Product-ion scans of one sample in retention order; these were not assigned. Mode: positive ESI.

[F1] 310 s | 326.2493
strong (>30%): 172.0755 324.2332 326.2480
medium (5-30%): 159.0691 160.0745 173.0811 184.0768 198.0928 199.0966
weak (<5%): 118.0642 170.0690 183.0718 185.0813 202.0921 213.1134 224.1142 252.1396 256.1738

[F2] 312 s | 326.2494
strong (>30%): 324.2323 326.2507
medium (5-30%): 159.0679 160.0771 172.0760 173.0797 184.0757 185.0801 186.0906 198.0928 199.0973
weak (<5%): 158.0580 168.0773 175.0618 183.0693 200.1093 212.1075 228.1421

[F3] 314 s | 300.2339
strong (>30%): 300.2328
medium (5-30%): 159.0695 172.0752 184.0757 185.0786 186.0900 298.2176
weak (<5%): 158.0600 160.0743 164.1156 173.0835 175.0665 188.0640 200.0756 212.0991 230.2001 256.1597 298.3430

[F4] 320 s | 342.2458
strong (>30%): 159.0679 342.2427
medium (5-30%): 158.0569 160.0715 162.0547 172.0766 175.0589 176.0724 184.0766 186.0784 196.0763 198.0962 200.1041 210.0967 214.0894 244.1348 324.2325 340.2319

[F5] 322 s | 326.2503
strong (>30%): 172.0755 326.2491
medium (5-30%): 159.0699 173.0813 184.0747 198.0895 324.2316
weak (<5%): 160.0782 161.0835 174.0774 183.0687 185.0840 186.0934 225.1084

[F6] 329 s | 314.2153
strong (>30%): 175.0620 314.2186
medium (5-30%): 93.0532 146.0649 172.0762 174.0535 176.0654 186.0566 188.0705 198.0887 200.0744 201.0783 240.1005 312.2226
weak (<5%): 159.0679 170.0970 202.0829 228.0962

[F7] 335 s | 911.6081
strong (>30%): 553.3330 554.3384 555.3485
medium (5-30%): 211.1277 333.9959 357.1814 407.2719 409.2901 556.3567
weak (<5%): 187.0592 237.1460 289.0042 334.9859 382.7645 408.2758

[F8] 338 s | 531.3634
strong (>30%): 135.1163 137.1276 153.1270 163.1466 171.1386 181.1573 199.1698
medium (5-30%): 93.0713 95.0867 97.0728 101.0572 105.0427 109.1024 136.1137 155.1443 161.1294 179.1418 182.1625

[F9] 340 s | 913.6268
strong (>30%): 555.3505 556.3497
medium (5-30%): 357.1893 409.2936
weak (<5%): 211.1321 385.2247 553.3326 557.3502

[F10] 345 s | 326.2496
strong (>30%): 184.0755 185.0824 326.2449
medium (5-30%): 159.0654 160.0711 172.0769 173.0853 186.0844 190.0343 198.0874 203.0250
weak (<5%): 168.0828 187.0934 214.1165 241.0975 242.1577 247.2328 255.1323

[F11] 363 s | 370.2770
strong (>30%): 324.3250 325.3241
medium (5-30%): 109.1055 142.1540 146.0639 159.0672 172.0769 183.0620 198.0793 226.1265 326.3511 368.4112

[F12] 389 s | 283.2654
strong (>30%): 97.0986 183.0792 186.0578
medium (5-30%): 91.0593 107.0579 123.0747 133.0484 139.1078 159.0751 175.0575 184.0765 198.1085 202.1004 212.1074 214.0859 226.1009 227.1101 239.1231

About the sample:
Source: Pseudomonas aeruginosa
Instrument: microTOF LC
Extract: ethyl acetate/methanol
Genotype: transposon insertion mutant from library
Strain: PA14
Project: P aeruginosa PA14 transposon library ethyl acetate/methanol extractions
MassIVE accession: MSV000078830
